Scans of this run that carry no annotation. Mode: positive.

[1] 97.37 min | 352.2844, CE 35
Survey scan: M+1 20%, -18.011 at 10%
strong (>30%): 245.241 263.266 306.215 334.263
medium (5-30%): 165.167
weak (<5%): 117.011 135.101 137.063 139.022 141.140 146.997 155.957 161.181 167.123 171.839 175.220 179.084 181.189 198.188 200.032 214.146 217.197 242.079 254.118 256.136 262.164 268.273 270.215 284.221 296.206 324.034

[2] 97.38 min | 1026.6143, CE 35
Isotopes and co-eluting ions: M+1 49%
strong (>30%): 703.427 1008.751
medium (5-30%): 455.130 459.374 473.052 554.308 568.244 572.494 586.215 667.255 685.225 782.338 867.528 877.408 895.480 913.623 1008.076
weak (<5%): 342.298 441.322 521.781 588.555 590.461 649.377 754.649 762.481 780.765 797.817 798.544 800.427 814.401 849.596 911.117 927.650 981.171 991.101 998.695

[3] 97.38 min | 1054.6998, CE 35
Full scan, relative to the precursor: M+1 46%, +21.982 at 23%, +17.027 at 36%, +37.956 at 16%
strong (>30%): 483.195 598.331 683.528 702.492 1026.586 1036.656
medium (5-30%): 441.232 457.276 567.613 570.450 571.531 596.658 597.434 599.623 681.429 684.430 694.460 696.689 697.500 703.446 707.695 791.356 793.554 809.356 810.802 824.815 839.743 895.581 922.547 923.490 939.316 940.842 954.381 990.811 1008.949 1035.568

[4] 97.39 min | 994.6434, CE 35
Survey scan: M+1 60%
strong (>30%): 671.410 685.411 976.519
medium (5-30%): 427.272 441.206 459.325 494.234 536.197 540.229 554.327 635.331 653.326 667.428 732.339 750.294 766.526 768.359 835.427 845.526 863.458 879.730 881.511 966.548
weak (<5%): 328.048 381.284 395.403 455.285 508.120 522.236 550.443 568.224 625.536 780.548 817.337 895.512 958.591

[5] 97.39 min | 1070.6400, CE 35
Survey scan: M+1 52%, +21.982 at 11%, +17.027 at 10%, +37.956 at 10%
strong (>30%): 719.500 1006.668 1052.603
medium (5-30%): 475.041 630.323 693.246 711.377 729.099 842.470 911.271 939.250 939.861 957.540 988.610 1034.525 1042.441
weak (<5%): 350.432 395.204 481.085 506.330 524.634 588.596 596.699 604.248 612.442 637.400 655.322 701.411 709.362 729.831 780.494 824.415 826.460 856.337 955.294 997.327

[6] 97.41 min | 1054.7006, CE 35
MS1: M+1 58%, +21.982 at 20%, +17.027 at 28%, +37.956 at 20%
strong (>30%): 701.712 702.460 727.015 894.182 1036.366 1037.027
medium (5-30%): 360.701 447.469 451.403 459.492 523.677 543.143 552.265 572.013 580.873 582.515 598.553 599.332 683.611 703.230 703.843 711.008 712.666 791.162 793.310 809.609 827.773 840.459 850.377 859.500 904.917 905.527 909.654 922.261 923.681 924.477

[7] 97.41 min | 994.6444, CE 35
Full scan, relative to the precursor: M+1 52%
strong (>30%): 653.408 671.565 685.437 835.449 976.653
medium (5-30%): 341.974 395.394 423.481 427.339 441.187 455.304 508.381 540.513 554.453 558.390 568.297 617.155 635.394 667.311 683.735 730.552 750.446 766.198 849.413 863.688 877.634 881.073 881.705 948.944 966.302
weak (<5%): 328.343 431.447 519.099 736.398 766.850 958.741

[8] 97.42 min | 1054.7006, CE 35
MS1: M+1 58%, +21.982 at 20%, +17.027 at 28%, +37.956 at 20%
strong (>30%): 551.923 553.577 703.509 704.711 928.213 1019.840 1037.368
medium (5-30%): 371.973 458.167 484.273 570.379 613.869 667.883 677.006 682.801 685.332 686.552 712.514 713.490 731.839 775.522 776.690 783.616 808.573 810.893 812.566 824.472 828.338 840.738 880.330 896.425 914.713 924.701 937.444 938.299 941.061

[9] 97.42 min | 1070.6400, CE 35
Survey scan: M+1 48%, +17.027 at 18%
strong (>30%): 719.358 1052.555
medium (5-30%): 383.163 429.141 435.244 588.574 596.363 630.444 655.414 695.459 700.589 701.640 711.399 729.478 765.316 808.319 826.302 842.519 911.385 939.557 957.576 988.682 1006.593 1034.444 1042.562
weak (<5%): 457.346 475.190 483.401 542.083 550.333 587.924 637.520 693.208 792.640 856.663 933.614

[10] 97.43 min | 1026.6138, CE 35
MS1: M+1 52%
strong (>30%): 685.460 686.282 703.276 704.516 1009.523
medium (5-30%): 457.335 459.303 460.238 476.996 505.415 527.483 544.373 550.002 553.974 555.365 568.277 586.089 587.218 613.527 666.427 668.059 769.392 783.647 868.151 895.244 896.056 896.681 913.271 914.598 924.750 991.476 999.448
weak (<5%): 781.482 798.327 799.325 982.951

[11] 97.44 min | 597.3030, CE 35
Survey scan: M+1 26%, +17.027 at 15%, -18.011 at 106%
strong (>30%): 561.424 578.301 579.245
medium (5-30%): 267.237 345.070 348.413 354.054 367.132 380.943 398.734 423.233 431.476 447.244 453.116 465.461 486.243 497.502 509.307 516.513 517.454 523.479 530.561 532.994 535.651 536.560 548.273 550.645 565.430 583.308
weak (<5%): 260.888 395.192 415.419 426.231 473.382 485.443 499.236

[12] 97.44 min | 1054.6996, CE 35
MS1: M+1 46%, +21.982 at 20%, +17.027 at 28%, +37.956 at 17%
strong (>30%): 519.320 603.905 685.602 706.781 777.678 877.844 1036.413 1037.817
medium (5-30%): 555.781 628.164 703.224 704.444 797.528 926.302

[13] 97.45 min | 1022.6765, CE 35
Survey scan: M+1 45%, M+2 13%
strong (>30%): 685.468 891.496 1004.606
medium (5-30%): 441.281 451.372 469.143 554.329 564.177 582.246 663.381 667.376 671.510 677.346 681.419 794.505 796.490 845.403 863.636 873.520 907.504 909.664
weak (<5%): 342.175 395.343 423.130 526.142 546.205 570.266 578.190 645.325 679.465 697.631 746.450 760.596 792.292 986.453 994.825

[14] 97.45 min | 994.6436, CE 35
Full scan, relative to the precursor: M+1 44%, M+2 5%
strong (>30%): 671.402 685.498 881.615 976.565
medium (5-30%): 441.318 455.332 536.378 540.429 554.253 568.325 653.366 667.514 750.422 817.330 835.324 863.507 877.421
weak (<5%): 328.309 409.237 423.234 427.343 437.388 522.206 550.239 617.347 635.484 748.437 764.464 766.516 768.340 780.012 844.822 845.621 849.345 958.553 966.549

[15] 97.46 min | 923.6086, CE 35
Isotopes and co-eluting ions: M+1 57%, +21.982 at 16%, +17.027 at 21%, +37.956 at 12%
strong (>30%): 572.409 596.452 695.403 905.537
medium (5-30%): 352.308 370.124 413.336 441.215 483.220 536.271 560.194 598.242 599.369 659.345 677.317 764.454 765.494 774.506 790.275 792.604 806.445 810.229 816.878 820.114 878.586 887.572 895.413
weak (<5%): 328.191 447.054 457.526 485.244 532.328 553.988 564.700 595.834 793.373

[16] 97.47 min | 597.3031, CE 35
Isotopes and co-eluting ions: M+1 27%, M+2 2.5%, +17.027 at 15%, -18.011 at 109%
strong (>30%): 561.369 578.950
medium (5-30%): 270.148 279.174 337.401 475.445 523.550 537.582 542.445 579.808
weak (<5%): 229.083 499.539

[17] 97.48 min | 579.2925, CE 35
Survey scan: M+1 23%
strong (>30%): 337.294 561.252
medium (5-30%): 317.063 335.157
weak (<5%): 236.949 245.303 261.036 263.188 316.090 319.272 339.258 341.125 397.355 403.670 429.049 477.452 487.453 489.024 542.444 543.534 551.537

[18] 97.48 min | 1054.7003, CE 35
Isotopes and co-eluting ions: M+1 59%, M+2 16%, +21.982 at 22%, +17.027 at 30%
strong (>30%): 581.079 686.247 777.523 792.296 794.673 817.294 865.803 942.586 967.752 1018.882 1023.934 1036.430 1037.955
medium (5-30%): 441.375 524.656 612.737 668.288 704.661 712.836 810.803 923.790 955.778

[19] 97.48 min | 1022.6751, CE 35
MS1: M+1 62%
strong (>30%): 685.527 1004.634
medium (5-30%): 441.298 536.291 554.371 582.443 667.524 681.419 695.371 778.550 794.508 863.479 873.540 891.581 907.559 909.525 986.659 994.713
weak (<5%): 395.388 423.250 451.127 455.256 469.312 546.372 564.283 645.555 663.290 671.327 776.496 792.138 796.145 808.428 845.500 889.295 905.467 976.504

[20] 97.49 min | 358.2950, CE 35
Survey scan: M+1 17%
strong (>30%): 120.013 340.323
medium (5-30%): 312.351
weak (<5%): 101.998 227.034 239.174 269.212 295.115 322.373 341.391

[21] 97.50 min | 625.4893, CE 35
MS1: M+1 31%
strong (>30%): 426.321 440.243 454.331
medium (5-30%): 398.402
weak (<5%): 327.364 355.383 373.194 408.111 412.222 484.391

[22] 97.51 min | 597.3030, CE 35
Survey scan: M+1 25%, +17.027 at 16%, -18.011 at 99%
strong (>30%): 337.306 579.157
medium (5-30%): 395.407 425.488 434.744 465.351 483.402 521.428 523.122 537.367 538.914 541.695 552.430 561.184 564.621 565.353 566.186 580.054 580.682
weak (<5%): 221.049 249.307 283.062 299.341 353.301 371.171 387.213 402.372 431.376 436.222 439.361 446.204 497.111 529.875 535.286 553.396 562.600

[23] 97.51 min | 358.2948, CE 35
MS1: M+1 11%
strong (>30%): 119.965 340.323
medium (5-30%): 312.220
weak (<5%): 102.003 226.991 322.295

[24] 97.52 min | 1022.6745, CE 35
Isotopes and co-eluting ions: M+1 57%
strong (>30%): 685.492 891.470 1004.674
medium (5-30%): 441.169 469.218 554.348 582.298 663.320 667.447 792.426 794.610 863.515 873.389 909.621 986.650
weak (<5%): 342.161 356.345 395.117 423.398 451.013 455.142 508.980 536.323 564.445 677.355 681.269 681.880 683.253 695.369 776.500 778.373 808.338 844.903 879.657 976.421 994.672

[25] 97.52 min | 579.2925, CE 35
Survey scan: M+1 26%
strong (>30%): 337.333 561.237
medium (5-30%): 245.235 317.133 335.065 489.270
weak (<5%): 184.944 234.916 261.047 314.786 355.384 369.322 397.717 434.527 453.137 465.484 490.136 492.381

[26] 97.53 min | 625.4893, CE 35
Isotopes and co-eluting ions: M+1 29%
strong (>30%): 426.294 440.310 454.253
medium (5-30%): 398.273 412.344 483.436 484.346
weak (<5%): 327.260 373.274 607.541

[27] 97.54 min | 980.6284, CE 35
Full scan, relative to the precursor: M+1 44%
strong (>30%): 671.402 962.528
medium (5-30%): 423.121 441.354 536.118 540.427 554.272 635.454 643.393 653.306 750.493 752.449 821.457 849.516 863.440 881.456
weak (<5%): 394.966 399.313 508.148 512.264 522.081 526.325 556.342 572.420 617.360 625.477 637.468 655.426 657.339 732.295 831.857 848.875 867.464 935.439 944.533 952.375

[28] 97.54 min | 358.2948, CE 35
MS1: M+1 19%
strong (>30%): 120.016 340.276
medium (5-30%): 312.234
weak (<5%): 101.988 227.212 239.224 322.336

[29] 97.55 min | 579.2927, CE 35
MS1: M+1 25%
strong (>30%): 337.353 561.277
medium (5-30%): 317.001 335.182 490.185
weak (<5%): 172.802 181.102 232.954 261.166 365.380 406.240 414.254 425.145 470.688 489.083 504.169 507.404 511.119 519.476 563.188

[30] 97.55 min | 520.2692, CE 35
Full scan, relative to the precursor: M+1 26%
strong (>30%): 489.167
medium (5-30%): 369.213 383.152 502.554
weak (<5%): 184.073 293.042 501.802

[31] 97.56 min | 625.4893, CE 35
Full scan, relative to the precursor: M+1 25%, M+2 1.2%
strong (>30%): 426.216 440.333 454.249
medium (5-30%): 398.329 412.229 483.492 484.508
weak (<5%): 327.354 373.347 607.222

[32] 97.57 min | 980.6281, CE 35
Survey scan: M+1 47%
strong (>30%): 671.527 962.466
medium (5-30%): 423.168 427.143 441.186 536.234 540.396 554.372 635.283 643.325 653.448 750.444 752.424 821.310 849.513 863.547 881.554
weak (<5%): 395.159 494.135 507.983 512.396 522.314 617.348 625.599 655.416 657.703 667.483 718.101 732.288 736.411 766.682 831.389 867.277 934.982 944.413 952.499

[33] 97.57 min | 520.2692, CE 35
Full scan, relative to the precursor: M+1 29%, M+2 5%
strong (>30%): 489.130
medium (5-30%): 369.167 383.128 502.379
weak (<5%): 183.952 293.112

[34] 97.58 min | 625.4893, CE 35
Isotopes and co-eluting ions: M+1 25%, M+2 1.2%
strong (>30%): 426.265 427.343 440.247 441.257 454.276 455.326
medium (5-30%): 398.275 412.405 413.334 484.248
weak (<5%): 327.407 341.199 373.369 374.286 399.235 419.430 439.318 477.258 485.564 489.433 495.532 527.848 532.491 536.396 544.378 556.406 577.170 584.887 590.612 591.406 597.654 607.645 608.581 609.538

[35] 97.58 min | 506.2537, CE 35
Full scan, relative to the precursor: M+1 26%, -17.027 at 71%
strong (>30%): 489.283
medium (5-30%): 383.175
weak (<5%): 195.119 209.095 228.850 244.142 248.929 262.056 268.021 292.918 294.172 334.181 341.298 356.373 360.037 368.759 394.967 406.453 435.070 450.380 453.440 462.376 469.383 471.236 474.417 487.334 496.842

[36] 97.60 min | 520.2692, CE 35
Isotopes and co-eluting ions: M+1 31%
strong (>30%): 489.220
medium (5-30%): 369.096 383.140 502.484
weak (<5%): 184.078 293.173

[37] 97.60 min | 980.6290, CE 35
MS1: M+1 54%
strong (>30%): 671.444 962.502
medium (5-30%): 441.355 536.185 540.207 554.288 625.382 635.446 643.319 653.425 657.500 752.521 821.491 849.602 863.469 881.504 944.442 952.602
weak (<5%): 328.257 395.199 423.119 494.336 508.206 512.277 526.048 572.351 617.381 722.659 732.530 734.453 750.474 768.213 803.486 831.535 865.572 867.529

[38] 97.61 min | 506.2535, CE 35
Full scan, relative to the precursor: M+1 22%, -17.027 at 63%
strong (>30%): 489.122
weak (<5%): 355.322 369.383 383.244 444.929 487.482

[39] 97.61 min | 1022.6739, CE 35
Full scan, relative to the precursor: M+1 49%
strong (>30%): 685.372 686.340 863.649 892.558 910.585 1005.175 1005.847
medium (5-30%): 395.087 396.323 397.272 442.305 470.295 509.278 510.665 547.678 553.406 554.920 564.278 565.354 582.410 583.482 668.723 682.299 727.438 760.785 764.532 776.371 779.487 794.542 795.549 796.856 846.526 864.454 909.701 987.497 995.667

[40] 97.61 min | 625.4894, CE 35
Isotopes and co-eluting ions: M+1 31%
strong (>30%): 426.226 427.242 440.221 441.320 454.278
medium (5-30%): 398.369 399.402 412.284 455.340 484.457
weak (<5%): 327.282 341.373 342.252 373.130 374.218 413.302 483.527 485.483 595.718 607.538 608.580

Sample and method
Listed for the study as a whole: food metagenome, blank sample
Acquired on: LTQ-FT (Thermo Fisher Scientific)
Sample: food: Natto; organism: food metagenome
Title: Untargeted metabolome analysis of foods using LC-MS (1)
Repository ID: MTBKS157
